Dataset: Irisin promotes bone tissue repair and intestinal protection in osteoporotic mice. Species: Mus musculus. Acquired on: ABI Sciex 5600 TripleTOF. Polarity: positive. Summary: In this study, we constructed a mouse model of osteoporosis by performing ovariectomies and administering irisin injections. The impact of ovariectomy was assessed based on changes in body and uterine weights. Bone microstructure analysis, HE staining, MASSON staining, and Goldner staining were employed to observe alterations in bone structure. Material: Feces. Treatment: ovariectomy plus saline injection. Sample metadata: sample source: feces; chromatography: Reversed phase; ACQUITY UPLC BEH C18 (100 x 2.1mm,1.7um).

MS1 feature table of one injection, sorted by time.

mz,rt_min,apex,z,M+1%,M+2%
319.1382,2.38,1.2e6,-,-,-
297.1554,2.38,1.2e6,-,-,-
314.1818,2.38,1.1e6,-,-,-
289.1189,2.38,1.1e6,-,-,-
197.1288,2.39,8.3e6,1,10,-
183.1131,2.39,5.5e6,-,-,-
241.1188,2.39,4.0e6,-,-,-
328.1874,2.39,3.8e6,1,14,-
285.1087,2.39,3.4e6,-,-,-
316.2236,2.39,2.0e6,-,-,-
280.1297,2.39,1.8e6,-,-,-
282.1819,2.39,1.7e6,-,-,-
225.0872,2.39,1.7e6,-,-,-
251.1395,2.39,1.6e6,-,-,-
265.0824,2.39,1.6e6,-,-,-
427.2084,2.39,1.5e6,-,-,-
287.1969,2.39,1.3e6,-,-,-
281.1863,2.39,1.2e6,-,-,-
184.6130,2.39,1.1e6,-,-,-
431.1672,2.39,1.0e6,-,-,-
345.2394,2.39,1.0e6,-,-,-
216.1347,2.39,1.0e6,-,-,-
210.1128,2.40,7.9e6,1,11,-
295.1160,2.40,5.4e6,-,-,-
295.1657,2.40,4.0e6,-,-,-
271.1732,2.40,2.3e6,-,-,-
358.1975,2.40,2.1e6,-,-,-
160.0970,2.40,1.8e6,-,-,-
170.1290,2.40,1.4e6,-,-,-
176.0419,2.40,1.4e6,-,-,-
352.2235,2.40,1.4e6,-,-,-
541.3390,2.40,1.3e6,-,-,-
367.1616,2.40,1.3e6,-,-,-
457.1828,2.40,1.2e6,-,-,-
266.1866,2.40,1.2e6,-,-,-
375.2134,2.40,1.2e6,-,-,-
368.2184,2.40,1.2e6,-,-,-
141.0911,2.40,1.0e6,-,-,-
223.1807,2.40,1.0e6,-,-,-
153.0548,2.41,1.7e6,-,-,-
351.1557,2.41,1.6e6,-,-,-
248.1860,2.41,1.3e6,-,-,-
291.1457,2.41,1.0e6,-,-,-
181.0973,2.42,3.7e6,-,-,-
184.0970,2.42,2.6e6,-,-,-
439.1019,2.42,1.9e6,-,-,-
293.2227,2.42,1.5e6,-,-,-
130.1228,2.42,1.1e6,-,-,-
262.1653,2.43,8.9e6,1,11,-
161.1075,2.43,7.9e6,-,-,-
180.1021,2.43,3.3e6,-,-,-
192.0691,2.43,2.8e6,-,-,-
279.1456,2.43,2.6e6,-,-,-
226.1187,2.43,2.6e6,-,-,-
398.1926,2.43,2.5e6,-,-,-
312.1924,2.43,1.7e6,-,-,-
254.1138,2.43,1.7e6,-,-,-
189.1389,2.43,1.6e6,-,-,-
379.2081,2.43,1.5e6,-,-,-
256.1911,2.44,4.3e6,-,-,-
179.1545,2.44,4.1e6,-,-,-
237.1237,2.44,3.8e6,-,-,-
555.3188,2.44,2.5e6,-,-,-
307.2021,2.44,2.1e6,-,-,-
343.1988,2.44,1.9e6,-,-,-
300.1449,2.44,1.5e6,-,-,-
227.6425,2.44,1.3e6,-,-,-
276.1446,2.46,6.7e6,-,-,-
237.1600,2.46,5.4e6,-,-,-
217.1550,2.46,5.3e6,-,-,-
325.1764,2.46,4.8e6,1,17,-
306.1916,2.46,4.5e6,-,-,-
276.1810,2.46,3.1e6,-,-,-
354.2028,2.46,2.6e6,-,-,-
261.1238,2.46,2.4e6,-,-,-
309.1813,2.46,2.1e6,-,-,-
293.1499,2.46,2.0e6,-,-,-
326.2079,2.46,2.0e6,-,-,-
556.2981,2.46,1.1e6,-,-,-
306.1452,2.46,1.1e6,-,-,-
153.1387,2.46,9.9e5,-,-,-
344.2283,2.47,5.9e6,-,-,-
349.1840,2.47,4.9e6,1,14,-
327.2019,2.47,4.1e6,-,-,-
365.1579,2.47,3.0e6,-,-,-
258.0976,2.47,2.2e6,-,-,-
613.3240,2.47,2.0e6,-,-,-
345.2136,2.47,1.6e6,-,-,-
112.0760,2.47,1.2e6,-,-,-
338.2077,2.47,1.1e6,-,-,-
383.1930,2.47,1.0e6,-,-,-
335.2080,2.47,1.0e6,-,-,-
339.1668,2.48,1.8e6,-,-,-
156.1021,2.48,1.7e6,-,-,-
208.0482,2.48,1.3e6,-,-,-
249.1600,2.48,1.1e6,-,-,-
331.1867,2.48,1.1e6,-,-,-
180.0656,2.48,1.1e6,-,-,-
276.1348,2.48,9.9e5,-,-,-
168.1133,2.49,3.4e6,-,-,-
164.0707,2.49,2.8e6,-,-,-
167.0817,2.49,2.4e6,-,-,-
270.1454,2.49,1.1e6,-,-,-
200.0918,2.50,5.5e6,-,-,-
154.0863,2.50,3.7e6,-,-,-
257.1863,2.50,3.2e6,-,-,-
318.2024,2.50,2.3e6,-,-,-
332.2183,2.50,2.3e6,-,-,-
215.0815,2.50,2.3e6,-,-,-
156.5452,2.50,2.2e6,-,-,-
211.1442,2.50,1.8e6,-,-,-
363.1638,2.50,1.4e6,-,-,-
394.2341,2.50,1.3e6,-,-,-
346.2131,2.50,1.3e6,-,-,-
366.2389,2.50,1.2e6,-,-,-
156.0809,2.50,1.2e6,-,-,-
307.1765,2.50,1.2e6,-,-,-
216.0329,2.50,1.1e6,-,-,-
265.1548,2.51,6.1e6,1,14,-
407.2397,2.51,5.2e6,1,21,-
241.1548,2.51,2.9e6,-,-,-
269.1861,2.51,2.2e6,-,-,-
315.2043,2.51,2.1e6,-,-,-
330.5607,2.51,1.8e6,-,-,-
260.1498,2.51,1.5e6,-,-,-
303.1706,2.51,1.3e6,-,-,-
288.1809,2.51,1.3e6,-,-,-
312.1720,2.51,1.2e6,-,-,-
274.1187,2.51,1.0e6,-,-,-
380.2183,2.51,9.9e5,-,-,-
234.1338,2.52,9.9e6,1,10,-
326.1712,2.52,7.6e6,-,-,-
261.0872,2.52,6.3e6,1,14,-
437.2036,2.52,6.1e6,1,19,-
260.0743,2.52,5.6e6,-,-,-
215.0551,2.52,5.1e6,-,-,-
288.1919,2.52,4.6e6,-,-,-
350.1716,2.52,3.8e6,1,22,-
246.1703,2.52,3.3e6,-,-,-
246.0165,2.52,3.1e6,-,-,-
174.0551,2.52,3.0e6,-,-,-
294.8613,2.52,3.0e6,3,41,-
134.0601,2.52,2.3e6,-,-,-
209.0591,2.52,2.0e6,-,-,-
237.1489,2.52,2.0e6,-,-,-
469.0331,2.52,1.8e6,-,-,-
227.0338,2.52,1.7e6,-,-,-
347.1243,2.52,1.7e6,-,-,-
339.1917,2.52,1.4e6,-,-,-
334.1768,2.52,1.3e6,-,-,-
359.1816,2.52,1.2e6,-,-,-
325.1399,2.52,1.2e6,-,-,-
334.1398,2.52,1.1e6,-,-,-
144.0445,2.52,1.1e6,-,-,-
377.2287,2.52,1.1e6,-,-,-
346.1971,2.52,1.0e6,-,-,-
302.2076,2.54,3.3e6,-,-,-
289.1762,2.54,2.8e6,-,-,-
231.1339,2.54,2.6e6,-,-,-
599.3904,2.54,2.4e6,-,-,-
173.5392,2.54,2.2e6,-,-,-
346.1769,2.54,1.5e6,-,-,-
148.0393,2.54,1.2e6,-,-,-
320.1613,2.54,1.2e6,-,-,-
247.5474,2.54,1.1e6,-,-,-
319.2018,2.55,8.5e6,1,21,-
191.1544,2.55,8.2e6,1,14,-
172.0970,2.55,3.0e6,-,-,-
336.2284,2.55,2.6e6,-,-,-
232.1546,2.55,2.1e6,-,-,-
300.1709,2.55,2.1e6,-,-,-
190.1439,2.55,1.7e6,-,-,-
212.0741,2.55,1.4e6,-,-,-
172.5200,2.56,2.9e6,-,-,-
327.1713,2.56,2.2e6,-,-,-
224.1284,2.56,2.0e6,-,-,-
318.1819,2.56,1.6e6,-,-,-
216.1595,2.56,1.4e6,-,-,-
273.2175,2.56,1.2e6,-,-,-
373.1980,2.56,1.1e6,-,-,-
362.2540,2.56,9.9e5,-,-,-
425.1922,2.57,8.4e6,1,21,-
495.2970,2.57,7.3e6,1,28,-
164.5340,2.57,3.3e6,-,-,-
299.1968,2.57,1.6e6,-,-,-
248.1521,2.57,1.4e6,-,-,-
353.1713,2.57,1.3e6,-,-,-
185.1286,2.57,1.3e6,-,-,-
206.0450,2.57,1.2e6,-,-,-
225.1599,2.57,1.1e6,-,-,-
388.2546,2.58,8.0e6,1,19,-
393.2101,2.58,7.1e6,1,16,-
178.0500,2.58,5.8e6,1,9,-
409.1841,2.58,4.4e6,1,17,-
371.2281,2.58,4.1e6,-,-,-
152.0707,2.58,2.9e6,-,-,-
277.1583,2.58,2.7e6,-,-,-
204.1597,2.58,1.6e6,-,-,-
236.1648,2.59,6.4e6,-,-,-
234.1703,2.59,4.8e6,-,-,-
229.0973,2.59,3.5e6,-,-,-
272.1860,2.59,2.8e6,-,-,-
315.1670,2.59,2.3e6,-,-,-
193.1701,2.59,1.7e6,-,-,-
278.1861,2.59,1.0e6,-,-,-
307.1112,2.59,9.9e5,-,-,-
252.1234,2.60,7.0e6,1,13,-
262.1191,2.60,5.8e6,1,13,-
155.1544,2.60,4.2e6,-,-,-
274.2017,2.60,2.9e6,-,-,-
259.1657,2.60,2.5e6,-,-,-
288.1348,2.60,2.1e6,-,-,-
311.2082,2.60,2.0e6,-,-,-
133.1050,2.60,1.9e6,-,-,-
285.1236,2.60,1.6e6,-,-,-
269.1322,2.60,1.5e6,-,-,-
234.1244,2.60,1.3e6,-,-,-
327.0876,2.60,1.1e6,-,-,-
227.6425,2.60,1.1e6,-,-,-
214.1226,2.60,1.1e6,-,-,-
239.1394,2.62,6.4e6,1,13,-
244.1184,2.62,6.2e6,-,-,-
225.1488,2.62,2.1e6,-,-,-
202.1441,2.62,1.9e6,-,-,-
267.1708,2.62,1.9e6,-,-,-
268.1546,2.62,1.9e6,-,-,-
207.1383,2.62,1.7e6,-,-,-
248.1648,2.62,1.7e6,-,-,-
407.1899,2.62,1.6e6,-,-,-
243.1594,2.62,1.6e6,-,-,-
414.2237,2.62,1.3e6,-,-,-
188.1284,2.62,1.3e6,-,-,-
342.2391,2.62,1.3e6,-,-,-
324.1925,2.62,1.3e6,-,-,-
229.0645,2.62,1.2e6,-,-,-
402.2347,2.62,1.2e6,-,-,-
297.1814,2.62,1.0e6,-,-,-
395.1819,2.62,1.0e6,-,-,-
192.1748,2.62,9.8e5,-,-,-
291.1715,2.63,1.9e6,-,-,-
446.2391,2.63,1.8e6,-,-,-
244.0973,2.63,1.6e6,-,-,-
307.1659,2.63,1.4e6,-,-,-
327.1557,2.63,1.3e6,-,-,-
214.0864,2.63,1.2e6,-,-,-
360.1932,2.63,1.1e6,-,-,-
553.3030,2.63,1.1e6,-,-,-
423.1634,2.63,1.1e6,-,-,-
328.1984,2.63,9.8e5,-,-,-
129.1024,2.63,9.7e5,-,-,-
225.0730,2.64,7.4e6,-,-,-
307.2384,2.64,4.6e6,-,-,-
355.1364,2.64,4.0e6,-,-,-
176.1436,2.64,2.6e6,-,-,-
158.0967,2.64,1.9e6,-,-,-
337.1257,2.64,1.6e6,-,-,-
131.1201,2.64,1.4e6,-,-,-
199.0867,2.64,1.3e6,-,-,-
441.2235,2.64,1.3e6,-,-,-
311.1608,2.64,1.0e6,-,-,-
194.1543,2.65,8.9e6,1,12,-
275.1393,2.65,4.1e6,-,-,-
328.2235,2.65,3.8e6,-,-,-
249.1237,2.65,2.8e6,-,-,-
250.1553,2.65,2.5e6,-,-,-
257.1652,2.65,2.1e6,-,-,-
360.2389,2.65,1.8e6,-,-,-
317.1389,2.65,1.6e6,-,-,-
378.1668,2.65,1.5e6,-,-,-
319.1661,2.65,1.4e6,-,-,-
282.1703,2.65,1.3e6,-,-,-
239.1030,2.65,1.2e6,-,-,-
226.0715,2.65,1.1e6,-,-,-
380.1824,2.65,1.0e6,-,-,-
233.1288,2.65,1.0e6,-,-,-
611.3088,2.65,9.8e5,-,-,-
113.0964,2.66,1.6e6,-,-,-
288.1713,2.66,1.4e6,-,-,-
304.1662,2.66,1.2e6,-,-,-
169.0762,2.66,1.2e6,-,-,-
315.1919,2.66,9.8e5,-,-,-
432.2813,2.68,6.1e6,1,20,-
437.2367,2.68,5.8e6,-,-,-
493.2819,2.68,4.8e6,1,33,-
350.2077,2.68,3.7e6,2,32,-
453.2108,2.68,3.6e6,-,-,-
302.1507,2.68,3.4e6,-,-,-
415.2550,2.68,3.1e6,-,-,-
419.2510,2.68,2.2e6,-,-,-
429.2718,2.68,1.9e6,-,-,-
295.2022,2.68,1.5e6,-,-,-
247.1443,2.68,1.4e6,-,-,-
160.1334,2.68,1.3e6,-,-,-
125.9865,2.68,1.2e6,-,-,-
283.1083,2.68,1.2e6,-,-,-
325.1876,2.68,1.1e6,-,-,-
300.2176,2.70,7.0e6,1,19,-
371.6716,2.70,6.7e6,2,40,-
245.0960,2.70,4.1e6,-,-,-
303.1552,2.70,2.2e6,-,-,-
442.2704,2.70,1.3e6,-,-,-
280.1914,2.70,1.1e6,-,-,-
323.1971,2.70,1.1e6,-,-,-
248.2225,2.70,1.1e6,-,-,-
742.3348,2.70,1.1e6,-,-,-
289.1189,2.71,6.3e6,1,16,-
175.1080,2.71,2.4e6,-,-,-
107.0495,2.71,2.0e6,-,-,-
227.1757,2.71,2.0e6,-,-,-
225.1126,2.71,1.3e6,-,-,-
334.1529,2.71,1.2e6,-,-,-
313.2124,2.71,9.8e5,-,-,-
330.2395,2.72,3.7e6,-,-,-
251.1647,2.72,3.3e6,-,-,-
346.2340,2.72,2.0e6,-,-,-
375.1307,2.72,1.5e6,-,-,-
181.0974,2.72,1.4e6,-,-,-
451.2168,2.72,1.1e6,-,-,-
196.1334,2.72,1.0e6,-,-,-
233.1540,2.72,1.0e6,-,-,-
374.1719,2.72,1.0e6,-,-,-
467.1898,2.72,9.8e5,-,-,-
231.0869,2.73,9.8e6,1,9,-
416.2287,2.73,9.8e6,1,22,-
133.1013,2.73,5.0e6,-,-,-
158.1177,2.73,2.6e6,-,-,-
175.1120,2.73,2.6e6,-,-,-
283.2022,2.73,2.1e6,-,-,-
359.2295,2.73,1.5e6,-,-,-
201.1389,2.73,1.5e6,-,-,-
350.2443,2.73,1.4e6,-,-,-
232.1912,2.73,1.3e6,-,-,-
213.0761,2.73,1.2e6,-,-,-
314.2079,2.73,1.2e6,-,-,-
342.2028,2.74,1.8e6,-,-,-
310.1289,2.74,1.8e6,-,-,-
222.0765,2.74,1.4e6,-,-,-
215.1758,2.74,1.4e6,-,-,-
249.1487,2.74,1.1e6,-,-,-
179.0705,2.74,9.9e5,-,-,-
393.2238,2.75,6.2e6,1,18,-
354.1457,2.75,4.8e6,1,26,-
332.2184,2.75,3.2e6,-,-,-
337.1401,2.75,1.6e6,-,-,-
353.1938,2.75,1.4e6,-,-,-
216.0843,2.75,1.2e6,-,-,-
164.1436,2.77,7.2e6,1,13,-
476.3076,2.77,3.2e6,-,-,-
481.2624,2.77,2.9e6,-,-,-
497.2366,2.77,1.9e6,-,-,-
459.2813,2.77,1.5e6,-,-,-
250.1806,2.78,5.4e6,1,13,-
333.1341,2.78,3.3e6,1,18,-
316.1219,2.78,3.0e6,-,-,-
302.2080,2.78,3.0e6,-,-,-
316.2235,2.78,1.9e6,-,-,-
303.1345,2.78,1.6e6,-,-,-
268.0278,2.78,1.5e6,-,-,-
275.1030,2.78,1.4e6,-,-,-
321.1453,2.78,1.4e6,-,-,-
234.1492,2.78,1.3e6,-,-,-
245.0482,2.78,1.3e6,-,-,-
355.2234,2.79,3.6e6,-,-,-
204.1246,2.79,2.7e6,-,-,-
287.2334,2.79,1.3e6,-,-,-
381.1916,2.80,5.5e6,1,28,-
183.0919,2.80,1.6e6,-,-,-
362.2081,2.80,1.1e6,-,-,-
303.1919,2.81,4.3e6,-,-,-
371.2182,2.81,2.0e6,-,-,-
477.2965,2.81,1.1e6,-,-,-
360.1296,2.81,1.1e6,-,-,-
321.2178,2.82,9.6e6,1,19,-
232.1547,2.82,5.8e6,-,-,-
184.1447,2.82,4.5e6,-,-,-
274.1077,2.82,3.0e6,-,-,-
200.0378,2.82,2.5e6,-,-,-
302.1968,2.82,2.0e6,-,-,-
429.2964,2.82,1.9e6,-,-,-
509.2398,2.82,1.9e6,2,55,-
443.2873,2.82,1.8e6,-,-,-
291.1014,2.82,1.7e6,-,-,-
214.1441,2.82,1.5e6,-,-,-
271.1654,2.82,9.8e5,-,-,-
279.1708,2.84,6.0e6,1,15,-
217.1589,2.84,4.4e6,-,-,-
160.0758,2.84,2.4e6,-,-,-
271.1907,2.84,2.2e6,-,-,-
438.2388,2.84,1.9e6,-,-,-
193.1701,2.84,1.9e6,-,-,-
276.1809,2.84,1.5e6,-,-,-
498.2813,2.84,1.5e6,-,-,-
241.1802,2.84,1.1e6,-,-,-
375.1918,2.84,1.0e6,-,-,-
205.1701,2.85,4.5e6,1,14,17
428.2132,2.85,3.8e6,2,40,-
245.1022,2.85,3.1e6,-,-,-
300.1267,2.85,2.9e6,-,-,-
254.0484,2.85,2.1e6,-,-,-
520.3333,2.85,2.1e6,-,-,-
